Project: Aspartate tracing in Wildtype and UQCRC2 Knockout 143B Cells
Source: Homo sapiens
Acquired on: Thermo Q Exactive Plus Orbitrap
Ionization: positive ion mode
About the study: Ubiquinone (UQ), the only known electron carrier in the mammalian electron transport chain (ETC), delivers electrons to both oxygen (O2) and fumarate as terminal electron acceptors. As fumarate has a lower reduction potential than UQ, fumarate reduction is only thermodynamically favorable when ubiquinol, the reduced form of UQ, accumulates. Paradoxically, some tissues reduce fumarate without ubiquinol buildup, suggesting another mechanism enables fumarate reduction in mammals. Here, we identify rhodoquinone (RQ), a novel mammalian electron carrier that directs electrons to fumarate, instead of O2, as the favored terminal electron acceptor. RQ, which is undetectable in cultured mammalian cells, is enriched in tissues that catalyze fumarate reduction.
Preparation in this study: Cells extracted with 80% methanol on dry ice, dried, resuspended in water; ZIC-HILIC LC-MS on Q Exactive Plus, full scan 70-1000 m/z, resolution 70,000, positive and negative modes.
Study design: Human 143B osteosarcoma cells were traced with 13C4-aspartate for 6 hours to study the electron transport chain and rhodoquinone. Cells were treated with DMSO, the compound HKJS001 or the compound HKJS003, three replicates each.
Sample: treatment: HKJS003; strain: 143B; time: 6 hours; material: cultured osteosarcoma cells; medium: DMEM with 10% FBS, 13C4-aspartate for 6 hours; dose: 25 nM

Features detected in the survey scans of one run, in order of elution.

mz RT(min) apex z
174.055 3.08 1.3e5 -
79.017 3.08 1.2e5 -
212.105 3.08 7.5e4 -
79.026 3.08 6.8e4 -
124.112 3.08 4.8e4 -
184.133 3.08 3.4e4 -
134.060 3.08 3.3e4 -
79.015 3.11 8.9e4 -
190.050 3.11 7.9e4 -
79.027 3.11 7.9e4 -
193.143 3.11 2.8e4 -
456.125 3.13 7.6e4 -
207.017 3.13 4.6e4 -
195.138 3.13 4.4e4 -
97.040 3.13 4.4e4 -
178.159 3.16 3.5e4 -
141.983 3.16 3.2e4 -
286.958 3.16 2.9e4 -
170.092 3.18 8.5e4 -
168.138 3.18 6.5e4 -
165.102 3.18 4.7e4 -
247.173 3.18 4.3e4 -
611.183 3.18 3.8e4 -
295.226 3.18 3.8e4 -
327.201 3.18 3.8e4 -
132.066 3.18 3.6e4 -
127.112 3.18 3.6e4 -
199.177 3.18 3.6e4 -
160.116 3.18 2.6e4 -
263.096 3.20 1.4e5 -
158.117 3.20 6.6e4 -
418.379 3.20 2.7e4 -
264.195 3.20 2.6e4 -
251.185 3.23 5.0e4 -
174.149 3.23 3.0e4 -
284.961 3.23 3.0e4 -
213.112 3.23 2.9e4 -
246.170 3.25 2.3e5 -
382.041 3.25 1.4e5 -
209.153 3.25 3.9e4 -
